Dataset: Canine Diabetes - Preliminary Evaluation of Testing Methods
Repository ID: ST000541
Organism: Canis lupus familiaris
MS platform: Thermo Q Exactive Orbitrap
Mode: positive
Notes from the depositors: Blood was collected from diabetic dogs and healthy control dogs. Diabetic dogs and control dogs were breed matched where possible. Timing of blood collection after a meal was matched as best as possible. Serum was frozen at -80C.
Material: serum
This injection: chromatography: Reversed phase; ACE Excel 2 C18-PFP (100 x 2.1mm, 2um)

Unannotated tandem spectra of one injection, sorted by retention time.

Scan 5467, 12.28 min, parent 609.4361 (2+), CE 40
{87.0441, 14%}
{89.0596, 100%}
{101.0962, 16%}
{103.0754, 16%}
{133.0855, 22%}
{145.1218, 22%}
{147.1012, 10%}
{159.1382, 11%}
{189.1480, 10%}
{191.1274, 9%}

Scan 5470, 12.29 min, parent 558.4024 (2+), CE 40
{85.0645, 8%}
{87.0441, 22%}
{89.0596, 100%}
{101.0599, 10%}
{101.0961, 7%}
{103.0755, 39%}
{133.0860, 30%}
{147.1019, 23%}
{159.1385, 17%}
{177.1124, 12%}

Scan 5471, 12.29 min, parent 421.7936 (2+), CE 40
{59.0495, 100%}
{92.0835, 35%}
{103.0756, 19%}
{147.5260, 16%}
{443.3347, 15%}
{609.3775, 32%}
{618.6285, 17%}
{667.4167, 28%}
{711.4458, 62%}
{827.8159, 16%}

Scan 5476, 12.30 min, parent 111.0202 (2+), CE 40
{87.0040, 67%}
{88.0042, 69%}
{97.0095, 100%}
{98.0073, 16%}
{98.5117, 8%}
{106.0150, 7%}
{113.9635, 24%}
{115.9638, 30%}
{116.9721, 15%}
{131.9741, 8%}

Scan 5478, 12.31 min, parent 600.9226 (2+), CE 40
{87.0444, 9%}
{89.0595, 100%}
{92.0754, 9%}
{101.0595, 9%}
{101.0962, 8%}
{103.0752, 15%}
{133.0856, 19%}
{147.1011, 9%}
{159.1378, 16%}
{177.1118, 6%}

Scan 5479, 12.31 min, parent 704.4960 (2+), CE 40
{98.9841, 9%}
{101.0597, 7%}
{101.0960, 10%}
{103.0753, 7%}
{125.0000, 33%}
{133.0857, 38%}
{145.1221, 26%}
{147.1019, 9%}
{177.1116, 10%}
{184.0731, 100%}

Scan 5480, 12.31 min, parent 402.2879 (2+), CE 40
{57.0702, 31%}
{59.0494, 100%}
{89.0598, 28%}
{116.1373, 15%}
{164.0230, 15%}
{225.2008, 15%}
{296.3111, 16%}
{411.5050, 17%}
{498.2979, 17%}
{647.5607, 17%}

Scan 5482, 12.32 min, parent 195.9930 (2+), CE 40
{51.9403, 28%}
{67.9348, 24%}
{72.9370, 67%}
{102.9482, 34%}
{103.9558, 23%}
{125.9643, 53%}
{131.9740, 70%}
{143.9747, 27%}
{149.9614, 67%}
{155.9742, 100%}

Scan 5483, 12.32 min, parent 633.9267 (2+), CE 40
{89.0596, 100%}
{103.0753, 25%}
{133.0856, 31%}
{256.6031, 16%}
{298.4969, 16%}
{390.3468, 16%}
{512.8158, 17%}
{657.9487, 21%}
{767.4474, 16%}
{1033.6333, 57%}

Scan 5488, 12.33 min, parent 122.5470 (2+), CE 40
{56.9650, 78%}
{58.5047, 8%}
{67.5100, 35%}
{70.0125, 7%}
{76.5150, 36%}
{79.0179, 75%}
{88.0231, 100%}
{90.5259, 6%}
{97.0285, 11%}
{99.5309, 8%}

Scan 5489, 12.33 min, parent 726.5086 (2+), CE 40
{103.0755, 22%}
{133.0855, 100%}
{145.1219, 26%}
{147.1019, 29%}
{159.1375, 45%}
{177.1116, 27%}
{203.1628, 25%}
{426.3452, 23%}
{803.1266, 22%}
{939.9294, 23%}

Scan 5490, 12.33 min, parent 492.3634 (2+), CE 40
{87.0442, 11%}
{89.0595, 100%}
{101.0598, 11%}
{101.0962, 25%}
{103.0756, 24%}
{133.0856, 18%}
{145.1215, 15%}
{147.1018, 10%}
{159.1377, 17%}
{203.1633, 12%}

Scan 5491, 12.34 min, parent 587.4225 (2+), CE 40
{87.0442, 11%}
{89.0596, 100%}
{101.0599, 9%}
{101.0961, 18%}
{103.0755, 16%}
{133.0856, 21%}
{145.1220, 19%}
{147.1017, 12%}
{191.1266, 11%}
{203.1644, 10%}

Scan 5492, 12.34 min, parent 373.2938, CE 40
{55.0544, 62%}
{57.0702, 56%}
{67.0542, 52%}
{78.9723, 51%}
{81.0698, 67%}
{95.0856, 100%}
{97.1013, 54%}
{210.1510, 44%}
{373.2905, 61%}

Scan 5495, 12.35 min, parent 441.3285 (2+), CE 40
{74.3749, 14%}
{89.0599, 100%}
{103.0752, 27%}
{130.2193, 15%}
{133.0857, 18%}
{191.1283, 14%}
{230.4253, 14%}
{256.6423, 14%}
{295.1243, 18%}
{689.6315, 18%}

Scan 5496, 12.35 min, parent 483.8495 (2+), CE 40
{73.0284, 8%}
{87.0440, 23%}
{89.0596, 100%}
{101.0604, 8%}
{101.0962, 11%}
{103.0756, 27%}
{133.0857, 24%}
{147.1013, 12%}
{159.1377, 20%}
{837.9404, 7%}

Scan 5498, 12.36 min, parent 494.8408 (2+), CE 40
{89.0596, 100%}
{101.0960, 24%}
{103.0752, 19%}
{653.4103, 29%}
{711.4393, 89%}
{712.4526, 19%}
{755.4786, 29%}
{756.4760, 21%}
{813.5118, 59%}
{857.5473, 55%}

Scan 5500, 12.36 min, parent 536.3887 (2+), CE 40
{87.0442, 24%}
{89.0595, 100%}
{92.0828, 14%}
{103.0754, 37%}
{115.1116, 9%}
{133.0855, 31%}
{147.1011, 9%}
{159.1376, 11%}
{177.1118, 8%}
{914.1823, 7%}

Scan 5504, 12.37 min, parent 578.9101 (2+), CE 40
{87.0440, 9%}
{89.0595, 100%}
{101.0596, 8%}
{101.0957, 7%}
{103.0752, 25%}
{133.0860, 31%}
{145.1220, 8%}
{147.1018, 8%}
{159.1367, 8%}
{191.1272, 6%}

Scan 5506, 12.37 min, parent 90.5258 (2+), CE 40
{56.9650, 55%}
{59.8580, 48%}
{66.6032, 52%}
{75.5902, 48%}
{79.8614, 52%}
{84.4822, 46%}
{84.8025, 45%}
{92.0755, 100%}
{117.4793, 50%}
{170.4419, 51%}

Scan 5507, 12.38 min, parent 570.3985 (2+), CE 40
{86.0964, 14%}
{87.0440, 20%}
{89.0596, 100%}
{101.0919, 8%}
{103.0755, 25%}
{124.9997, 11%}
{133.0866, 26%}
{184.0733, 42%}
{809.3583, 7%}
{1104.3735, 7%}

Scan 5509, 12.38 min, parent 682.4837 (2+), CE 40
{101.0958, 53%}
{103.0751, 44%}
{133.0857, 100%}
{145.1221, 49%}
{147.1018, 44%}
{159.1376, 48%}
{177.1127, 17%}
{189.1480, 17%}
{191.1274, 17%}
{203.1639, 18%}

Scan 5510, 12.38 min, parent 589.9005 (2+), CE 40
{89.0595, 100%}
{101.0962, 31%}
{103.0752, 18%}
{159.1366, 12%}
{799.5011, 12%}
{857.5427, 12%}
{901.5592, 19%}
{945.5881, 13%}
{1003.6335, 13%}
{1047.6714, 12%}

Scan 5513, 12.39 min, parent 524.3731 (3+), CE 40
{129.0913, 18%}
{133.0854, 100%}
{145.1220, 26%}
{177.1119, 17%}
{184.0732, 62%}
{191.1274, 29%}
{363.7365, 17%}
{524.3745, 21%}
{817.3217, 17%}
{940.5851, 19%}

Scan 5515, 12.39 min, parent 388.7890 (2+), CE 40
{59.0495, 100%}
{67.5647, 13%}
{81.4623, 12%}
{87.5030, 11%}
{89.0595, 21%}
{115.1049, 15%}
{518.4354, 14%}

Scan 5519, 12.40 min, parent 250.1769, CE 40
{53.2532, 19%}
{58.6204, 21%}
{71.8671, 19%}
{85.1924, 21%}
{120.2151, 22%}
{166.1004, 21%}
{250.1780, 100%}

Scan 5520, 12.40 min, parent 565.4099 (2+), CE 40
{87.0440, 13%}
{89.0595, 100%}
{101.0599, 11%}
{101.0960, 18%}
{103.0755, 18%}
{133.0856, 19%}
{145.1217, 15%}
{147.1018, 10%}
{159.1384, 8%}
{203.1639, 8%}

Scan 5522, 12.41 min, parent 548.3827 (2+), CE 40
{87.0440, 8%}
{89.0595, 100%}
{101.0595, 8%}
{103.0756, 9%}
{133.0855, 10%}

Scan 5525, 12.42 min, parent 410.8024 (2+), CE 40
{59.0494, 100%}
{86.0964, 29%}
{89.0596, 24%}
{129.4146, 15%}
{135.5246, 15%}
{360.0659, 16%}
{423.5773, 16%}
{495.4057, 15%}
{630.1179, 18%}
{659.7377, 18%}

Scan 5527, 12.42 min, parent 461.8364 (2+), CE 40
{89.0596, 100%}
{101.0957, 9%}
{103.0755, 31%}
{145.1222, 9%}
{147.1011, 10%}
{159.1374, 14%}
{191.1271, 8%}
{268.8925, 7%}
{269.3850, 7%}
{639.7664, 7%}
